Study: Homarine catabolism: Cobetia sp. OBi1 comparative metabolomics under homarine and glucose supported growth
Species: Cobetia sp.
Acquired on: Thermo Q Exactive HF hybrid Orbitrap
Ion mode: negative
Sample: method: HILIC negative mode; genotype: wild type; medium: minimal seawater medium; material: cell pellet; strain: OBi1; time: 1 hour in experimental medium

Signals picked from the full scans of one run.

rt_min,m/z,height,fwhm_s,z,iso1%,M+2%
18.94,61.027,4.8e4,38,-,-,-
18.94,311.059,3.7e4,30,-,-,-
18.95,96.976,2.7e5,5,-,-,-
18.95,195.086,4.7e4,17,-,-,-
18.95,177.041,4.2e4,49,-,-,-
18.97,85.040,4.1e4,18,-,-,-
18.97,93.019,3.8e4,11,-,-,-
18.97,148.062,3.6e4,26,-,-,-
18.97,152.082,3.4e4,14,-,-,-
18.99,138.092,1.2e5,29,-,-,-
19.02,182.109,3.7e4,22,-,-,-
19.04,61.002,1.5e5,4,-,-,-
19.04,61.998,8.7e4,6,-,-,-
19.04,187.070,3.4e4,31,-,-,-
19.05,132.029,3.0e4,15,-,-,-
19.09,96.976,2.9e5,27,-,-,-
19.09,98.966,1.2e5,17,-,-,-
19.09,103.014,5.2e4,158,-,-,-
19.09,61.009,4.6e4,38,-,-,-
19.09,240.089,3.8e4,5,-,-,-
19.10,91.021,2.2e5,128,-,-,-
19.10,212.131,5.6e4,23,-,-,-
19.10,227.047,4.6e4,25,-,-,-
19.14,181.072,3.9e4,6,-,-,-
19.14,93.019,3.8e4,18,-,-,-
19.16,61.017,9.1e4,9,-,-,-
19.16,180.077,4.7e4,25,-,-,-
19.16,211.073,3.6e4,30,-,-,-
19.16,84.044,3.3e4,21,-,-,-
19.21,195.905,3.0e4,13,-,-,-
19.26,170.046,3.6e4,7,-,-,-
19.26,244.084,3.2e4,15,-,-,-
19.29,121.059,3.5e4,18,-,-,-
19.29,99.044,3.4e4,76,-,-,-
19.31,112.039,8.1e4,84,-,-,-
19.31,147.055,4.2e4,8,-,-,-
19.33,74.993,2.7e5,75,-,-,-
19.33,138.030,1.0e5,27,-,-,-
19.33,61.017,1.0e5,5,-,-,-
19.33,200.057,5.3e4,7,-,-,-
19.33,137.054,4.9e4,12,-,-,-
19.34,144.056,1.3e5,25,-,-,-
19.38,157.011,8.4e4,34,-,-,-
19.45,157.011,6.8e4,19,-,-,-
19.45,180.041,3.0e4,18,-,-,-
19.47,93.008,2.5e5,67,-,-,-
19.47,117.020,5.9e4,14,-,-,-
19.47,123.038,4.0e4,28,-,-,-
19.47,123.030,3.6e4,38,-,-,-
19.47,147.056,3.5e4,11,-,-,-
19.47,192.077,3.2e4,68,-,-,-
19.48,98.966,9.5e4,5,-,-,-
19.48,137.071,3.0e4,16,-,-,-
19.50,133.040,1.3e5,37,-,-,-
19.50,61.027,5.4e4,25,-,-,-
19.50,181.958,3.2e4,19,-,-,-
19.52,143.035,4.0e4,43,-,-,-
19.52,119.048,3.7e4,6,-,-,-
19.52,108.032,3.6e4,19,-,-,-
19.54,61.008,3.8e4,18,-,-,-
19.54,170.046,3.3e4,31,-,-,-
19.54,158.055,3.2e4,11,-,-,-
19.57,227.043,4.6e4,17,-,-,-
19.57,132.029,3.6e4,15,-,-,-
19.57,218.104,3.1e4,10,-,-,-
19.59,61.017,1.0e5,14,-,-,-
19.59,61.002,9.0e4,12,-,-,-
19.59,78.972,3.0e4,87,-,-,-
19.68,96.976,2.6e5,17,-,-,-
19.69,104.024,9.2e4,35,-,-,-
19.69,119.035,5.6e4,28,-,-,-
19.69,217.073,3.5e4,8,-,-,-
19.71,76.003,2.1e5,23,-,-,-
19.71,158.046,6.4e4,57,-,-,-
19.71,185.046,3.1e4,57,-,-,-
19.73,218.068,3.2e4,8,-,-,-
19.75,199.073,3.5e4,42,-,-,-
19.75,143.045,3.1e4,40,-,-,-
19.75,69.016,3.1e4,25,-,-,-
19.76,98.966,1.2e5,27,-,-,-
19.76,146.071,1.2e5,80,-,-,-
19.76,185.083,8.6e4,9,-,-,-
19.76,93.019,7.4e4,6,-,-,-
19.76,225.089,7.0e4,11,-,-,-
19.76,68.024,6.8e4,15,-,-,-
19.76,61.027,6.2e4,13,-,-,-
19.76,117.020,5.7e4,5,-,-,-
19.76,146.045,5.5e4,6,-,-,-
19.76,61.004,4.3e4,10,-,-,-
19.76,117.045,4.0e4,12,-,-,-
19.76,155.035,3.6e4,11,-,-,-
19.76,156.041,3.5e4,22,-,-,-
19.76,136.014,3.5e4,6,-,-,-
19.76,135.038,3.4e4,57,-,-,-
19.78,212.133,5.9e4,41,-,-,-
19.81,96.976,2.4e5,8,-,-,-
19.81,121.028,1.7e5,150,-,-,-
19.81,228.070,1.0e5,30,1,27,-
19.81,242.105,3.3e4,29,-,-,-
19.81,154.959,3.3e4,65,-,-,-
19.81,224.906,3.1e4,14,-,-,-
19.81,156.996,3.0e4,23,-,-,-
19.83,112.984,1.8e5,242,-,-,-
19.83,123.901,1.8e5,127,-,-,-
19.83,120.030,3.1e4,17,-,-,-
19.85,93.020,7.9e4,19,-,-,-
19.85,103.014,5.2e4,38,-,-,-
19.85,146.097,3.6e4,12,-,-,-
19.85,140.993,3.3e4,18,-,-,-
19.85,138.940,3.0e4,8,-,-,-
19.87,127.050,1.0e5,120,-,-,-
19.87,157.011,8.2e4,37,-,-,-
19.87,212.017,5.6e4,103,-,-,-
19.90,188.093,3.2e4,24,-,-,-
19.90,134.046,3.2e4,43,-,-,-
19.92,101.034,8.3e4,127,-,-,-
19.92,92.013,3.3e4,46,-,-,-
19.92,268.925,3.0e4,6,-,-,-
19.93,96.976,2.5e5,6,-,-,-
19.93,117.019,6.6e4,14,-,-,-
19.93,61.009,4.3e4,26,-,-,-
19.93,128.009,3.4e4,26,-,-,-
19.93,156.041,3.3e4,5,-,-,-
19.93,132.039,3.3e4,17,-,-,-
19.95,177.041,6.1e4,5,-,-,-
19.95,210.078,5.5e4,35,-,-,-
19.95,159.030,5.5e4,9,-,-,-
19.95,61.027,4.9e4,11,-,-,-
19.95,207.088,3.9e4,50,-,-,-
19.95,148.062,3.6e4,40,-,-,-
19.95,100.998,3.6e4,45,-,-,-
19.95,218.068,3.2e4,27,-,-,-
19.99,61.001,2.4e5,25,-,-,-
20.00,96.976,2.6e5,9,-,-,-
20.00,300.904,4.0e4,67,-,-,-
20.00,284.268,3.9e4,35,-,-,-
20.02,212.130,4.9e4,10,-,-,-
20.04,75.993,4.5e4,196,-,-,-
20.04,152.034,3.7e4,52,-,-,-
20.06,61.009,5.0e4,18,-,-,-
20.06,310.878,3.2e4,38,-,-,-
20.07,94.003,1.1e5,4,-,-,-
20.07,100.039,1.1e5,117,-,-,-
20.07,138.030,9.3e4,41,-,-,-
20.07,147.030,6.1e4,5,-,-,-
20.07,135.067,5.6e4,53,-,-,-
20.07,115.050,5.4e4,5,-,-,-
20.07,164.065,4.4e4,16,-,-,-
20.07,203.057,3.6e4,15,-,-,-
20.07,125.071,3.3e4,97,-,-,-
20.07,170.046,3.2e4,11,-,-,-
20.07,110.037,3.2e4,23,-,-,-
20.07,164.057,3.1e4,17,-,-,-
20.09,121.040,2.3e5,55,-,-,-
20.09,191.057,7.9e4,43,-,-,-
20.09,169.051,4.8e4,28,-,-,-
20.09,147.055,4.0e4,34,-,-,-
20.09,211.073,3.7e4,44,-,-,-
20.09,134.046,3.3e4,4,-,-,-
20.09,199.073,3.1e4,10,-,-,-
20.11,105.935,1.6e5,123,-,-,-
20.13,176.941,3.4e4,135,-,-,-
20.13,276.932,3.2e4,17,-,-,-
20.16,61.998,9.6e4,9,-,-,-
20.18,93.019,3.7e4,7,-,-,-
20.18,188.093,3.0e4,13,-,-,-
20.19,96.976,2.5e5,16,-,-,-
20.19,127.896,3.3e4,68,-,-,-
20.21,227.057,3.8e4,85,-,-,-
20.25,61.027,4.1e4,9,-,-,-
20.30,262.905,3.3e4,44,-,-,-
20.33,298.914,4.5e4,31,-,-,-
20.42,96.976,2.4e5,4,-,-,-
20.42,78.918,3.8e4,60,-,-,-
20.49,96.976,2.2e5,6,-,-,-
20.51,139.975,3.3e4,77,-,-,-
20.51,176.065,3.0e4,6,-,-,-
20.51,99.044,3.0e4,27,-,-,-
20.53,68.024,5.5e4,22,-,-,-
20.53,119.035,4.7e4,25,-,-,-
20.53,229.084,3.9e4,24,-,-,-
20.53,96.032,3.6e4,9,-,-,-
20.53,192.077,3.2e4,54,-,-,-
20.55,111.055,2.6e5,162,-,-,-
20.55,96.008,1.6e5,158,-,-,-
20.55,94.029,1.5e5,96,-,-,-
20.55,200.997,7.3e4,119,-,-,-
20.55,157.011,7.2e4,16,-,-,-
20.55,93.019,6.1e4,9,-,-,-
20.55,180.041,4.4e4,13,-,-,-
20.55,217.073,4.2e4,21,-,-,-
20.55,181.958,3.9e4,22,-,-,-
20.55,195.051,3.7e4,15,-,-,-
20.55,139.061,3.6e4,39,-,-,-
20.55,182.056,3.2e4,38,-,-,-
20.55,189.041,3.1e4,46,-,-,-
20.55,100.998,3.0e4,32,-,-,-
20.55,276.932,3.0e4,41,-,-,-
20.56,61.017,1.1e5,17,-,-,-
20.56,212.018,5.2e4,7,-,-,-
20.56,61.004,3.4e4,7,-,-,-
20.58,136.014,3.2e4,51,-,-,-
20.60,96.976,2.5e5,5,-,-,-
20.60,207.088,3.8e4,43,-,-,-
20.60,135.038,3.3e4,50,-,-,-
20.62,90.009,2.4e5,32,-,-,-
20.62,179.057,9.5e4,21,-,-,-
20.62,161.082,7.6e4,20,-,-,-
20.62,112.014,6.9e4,109,-,-,-
20.62,142.040,6.0e4,18,-,-,-
20.62,132.019,5.8e4,12,-,-,-
20.62,218.068,4.3e4,18,-,-,-
20.62,61.008,3.3e4,38,-,-,-
20.63,98.966,9.1e4,37,-,-,-
20.63,117.020,6.3e4,25,-,-,-
20.63,167.057,5.2e4,16,-,-,-
20.63,61.004,3.9e4,15,-,-,-
20.63,143.045,3.6e4,29,-,-,-
20.63,211.073,3.0e4,30,-,-,-
20.65,218.104,4.0e4,13,-,-,-
20.65,153.066,3.7e4,23,-,-,-
20.65,155.946,3.7e4,53,-,-,-
20.65,121.059,3.7e4,43,-,-,-
20.65,170.046,3.4e4,25,-,-,-
20.65,211.062,3.2e4,16,-,-,-
20.65,206.068,3.1e4,15,-,-,-
20.67,114.985,3.3e4,10,-,-,-
20.67,139.937,3.0e4,9,-,-,-
20.69,200.057,7.0e4,14,-,-,-
20.69,241.084,4.1e4,16,-,-,-
20.69,217.084,3.6e4,7,-,-,-
20.69,182.047,3.5e4,10,-,-,-
20.69,178.073,3.2e4,22,-,-,-
20.70,224.915,3.5e4,67,-,-,-
20.70,286.922,3.0e4,42,-,-,-
20.72,138.030,1.0e5,20,-,-,-
20.72,212.016,4.8e4,28,-,-,-
20.72,69.016,3.7e4,10,-,-,-
20.72,132.029,3.5e4,27,-,-,-
20.72,171.019,3.3e4,14,-,-,-
20.72,132.039,3.3e4,43,-,-,-
20.72,124.014,3.0e4,42,-,-,-
20.74,74.993,2.8e5,87,-,-,-
20.74,112.003,4.9e4,98,-,-,-
20.74,92.013,3.9e4,19,-,-,-
20.74,244.084,3.4e4,26,-,-,-
20.74,284.268,3.3e4,46,-,-,-
20.74,188.093,3.2e4,34,-,-,-
20.74,226.073,3.1e4,46,-,-,-
20.76,96.976,2.6e5,13,-,-,-
20.76,157.011,6.8e4,13,-,-,-
20.77,147.030,5.5e4,20,-,-,-
20.81,84.044,3.2e4,34,-,-,-
20.82,78.972,3.0e4,12,-,-,-
20.84,98.966,9.5e4,21,-,-,-
20.84,61.036,5.0e4,73,-,-,-
20.84,88.987,5.0e4,53,-,-,-
20.86,61.027,5.5e4,45,-,-,-
20.86,140.993,5.1e4,18,-,-,-
20.86,107.037,4.7e4,6,-,-,-
20.86,93.019,3.7e4,11,-,-,-
20.86,134.046,3.6e4,20,-,-,-
20.86,328.877,3.0e4,18,-,-,-
20.91,141.965,3.2e4,23,-,-,-
20.93,96.976,2.5e5,21,-,-,-
20.98,227.041,4.0e4,57,-,-,-
20.98,268.925,3.1e4,31,-,-,-
21.00,61.004,3.1e4,11,-,-,-
21.02,61.009,4.0e4,25,-,-,-
21.04,117.018,9.7e4,99,-,-,-
21.04,157.011,6.3e4,17,-,-,-
21.05,212.130,4.3e4,11,-,-,-
21.05,195.051,3.0e4,30,-,-,-
21.07,103.014,6.3e4,105,-,-,-
21.07,254.919,3.6e4,147,-,-,-
21.09,156.040,3.2e4,16,-,-,-
21.18,61.027,4.0e4,18,-,-,-
21.20,334.896,3.0e4,36,-,-,-
21.21,160.909,4.9e4,41,-,-,-
21.23,158.908,4.4e4,40,-,-,-
21.27,96.976,2.6e5,7,-,-,-
21.28,61.004,4.6e4,27,-,-,-
21.30,157.908,3.4e4,29,-,-,-
21.34,61.017,1.0e5,6,-,-,-
21.34,93.020,7.3e4,6,-,-,-
21.34,212.017,5.4e4,15,-,-,-
21.34,68.024,4.7e4,33,-,-,-
21.34,120.031,3.0e4,9,-,-,-
21.34,238.949,3.0e4,41,-,-,-
21.35,300.904,4.0e4,34,-,-,-
21.35,108.032,3.4e4,47,-,-,-
21.35,211.062,3.1e4,14,-,-,-
21.37,96.976,2.5e5,5,-,-,-
21.37,61.036,5.2e4,39,-,-,-
21.37,61.027,4.3e4,10,-,-,-
21.37,211.073,3.0e4,20,-,-,-
21.39,138.019,1.2e5,170,-,-,-
21.41,110.035,2.4e5,7,-,-,-
21.41,212.133,5.0e4,41,-,-,-
21.42,178.073,3.0e4,31,-,-,-
21.44,110.024,8.5e4,92,-,-,-
21.44,140.034,3.4e4,42,-,-,-
21.44,118.004,3.0e4,29,-,-,-
21.46,180.077,6.5e4,37,-,-,-
21.46,226.073,4.1e4,30,-,-,-
21.46,163.051,3.9e4,36,-,-,-
21.46,181.072,3.8e4,44,-,-,-
21.46,242.105,3.6e4,20,-,-,-
21.46,183.004,3.0e4,6,-,-,-
21.51,156.954,3.1e4,13,-,-,-
21.54,96.976,2.5e5,9,-,-,-
21.54,157.011,7.6e4,55,-,-,-
21.54,237.089,3.6e4,21,-,-,-
21.54,155.946,3.2e4,11,-,-,-
21.56,90.009,2.6e5,31,-,-,-
21.56,112.039,9.4e4,52,-,-,-
21.56,61.027,4.6e4,5,-,-,-
21.56,192.077,3.2e4,27,-,-,-
21.58,98.966,1.0e5,52,-,-,-
21.58,61.017,8.7e4,8,-,-,-
21.58,334.896,3.1e4,21,-,-,-
21.60,96.976,2.6e5,12,-,-,-
21.60,96.008,1.6e5,57,-,-,-
21.60,101.034,8.2e4,36,-,-,-
21.60,227.041,4.4e4,32,-,-,-
21.60,148.062,3.4e4,15,-,-,-
21.61,87.008,2.2e5,47,-,-,-
21.61,212.018,4.2e4,31,-,-,-
21.61,114.055,3.4e4,60,-,-,-
21.63,143.107,1.2e5,134,-,-,-
21.65,108.019,2.8e5,44,-,-,-
21.65,125.035,2.5e5,108,-,-,-
21.65,111.055,2.5e5,67,-,-,-
21.65,111.019,2.3e5,96,-,-,-
21.65,137.035,1.9e5,96,-,-,-
21.65,89.013,1.3e5,34,-,-,-
21.65,147.055,3.8e4,24,-,-,-
21.65,121.059,3.6e4,24,-,-,-
21.65,176.941,3.0e4,16,-,-,-
21.66,66.008,3.0e5,26,-,-,-
21.66,113.035,2.1e5,229,-,-,-
21.66,138.030,1.3e5,42,-,-,-
21.66,123.019,1.3e5,60,-,-,-
21.66,120.019,1.1e5,53,-,-,-
21.66,115.014,8.5e4,187,-,-,-
21.66,153.030,5.2e4,52,-,-,-
21.66,227.043,4.0e4,12,-,-,-
21.66,206.068,3.4e4,19,-,-,-
21.66,229.073,3.2e4,21,-,-,-
21.70,186.067,3.0e4,5,-,-,-
21.72,61.001,1.8e5,6,-,-,-
21.73,159.011,3.5e4,66,-,-,-
21.77,115.075,2.1e5,174,-,-,-
21.77,113.023,6.2e4,60,-,-,-
21.77,145.013,3.6e4,24,-,-,-
21.77,246.099,3.0e4,57,-,-,-
21.79,154.061,8.2e4,38,-,-,-
21.79,201.089,3.1e4,14,-,-,-
21.80,61.001,2.5e5,21,-,-,-
21.84,211.073,3.0e4,20,-,-,-
21.86,90.009,2.0e5,11,-,-,-
21.87,96.987,3.4e4,20,-,-,-
21.91,89.013,7.9e4,6,-,-,-
21.93,91.002,3.9e4,49,-,-,-
21.94,93.020,3.6e4,19,-,-,-
